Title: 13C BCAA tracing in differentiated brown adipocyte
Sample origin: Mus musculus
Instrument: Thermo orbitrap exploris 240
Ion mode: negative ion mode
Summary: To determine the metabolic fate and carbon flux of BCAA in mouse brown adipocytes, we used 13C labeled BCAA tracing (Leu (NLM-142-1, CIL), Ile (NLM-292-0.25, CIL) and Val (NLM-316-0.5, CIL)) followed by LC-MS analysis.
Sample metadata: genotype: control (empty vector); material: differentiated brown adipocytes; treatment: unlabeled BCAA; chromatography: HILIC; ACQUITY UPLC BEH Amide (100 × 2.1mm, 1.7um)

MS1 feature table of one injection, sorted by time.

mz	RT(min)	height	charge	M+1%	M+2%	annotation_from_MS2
194.9058	9.19	3.5e6	-	-	-
89.0244	9.21	2.7e6	-	-	-	C3H5O3-
172.9579	9.27	5.4e6	1	0	-
194.9058	9.27	3.6e6	-	-	-
89.0244	9.37	2.7e6	-	-	-	C3H5O3-
172.9579	9.41	5.4e6	-	-	-
141.0170	9.47	1.5e6	-	-	-
172.9579	9.52	5.9e6	1	0	-
89.0244	9.54	2.8e6	-	-	-	C3H5O3-
172.9579	9.58	6.0e6	-	-	-
194.9059	9.60	4.0e6	-	-	-
155.0018	9.60	1.9e6	-	-	-
141.0170	9.62	1.5e6	-	-	-
172.9579	9.63	6.0e6	-	-	-
89.0244	9.65	2.7e6	-	-	-	C3H5O3-
202.0788	9.66	7.1e6	-	-	-
89.0244	9.67	2.8e6	-	-	-	C3H5O3-
172.9579	9.75	6.3e6	-	-	-
232.9791	9.75	1.2e6	-	-	-
235.9536	9.81	2.4e6	-	-	-
313.9311	9.82	1.8e6	-	-	-
194.9058	9.85	3.2e6	-	-	-
89.0244	9.85	2.7e6	-	-	-	C3H5O3-
172.9579	9.86	6.3e6	-	-	-
232.9247	9.88	1.2e6	-	-	-
202.0788	9.89	6.9e6	-	-	-
89.0244	9.91	2.5e6	-	-	-	C3H5O3-
194.9059	9.92	3.4e6	-	-	-
208.9346	9.95	1.5e6	-	-	-
151.0612	9.97	1.3e6	-	-	-
155.0018	9.99	1.9e6	-	-	-
89.0244	10.03	1.4e6	-	-	-	C3H5O3-
94.9806	10.36	1.4e6	-	-	-
94.9806	10.43	1.9e6	-	-	-
94.9806	10.46	5.0e6	-	-	-
357.9374	10.48	1.2e6	1	16	10
94.9806	10.49	9.3e6	-	-	-
135.9451	10.52	2.0e6	-	-	-
116.9286	10.52	1.2e6	-	-	-
94.9806	10.56	1.3e7	-	-	-
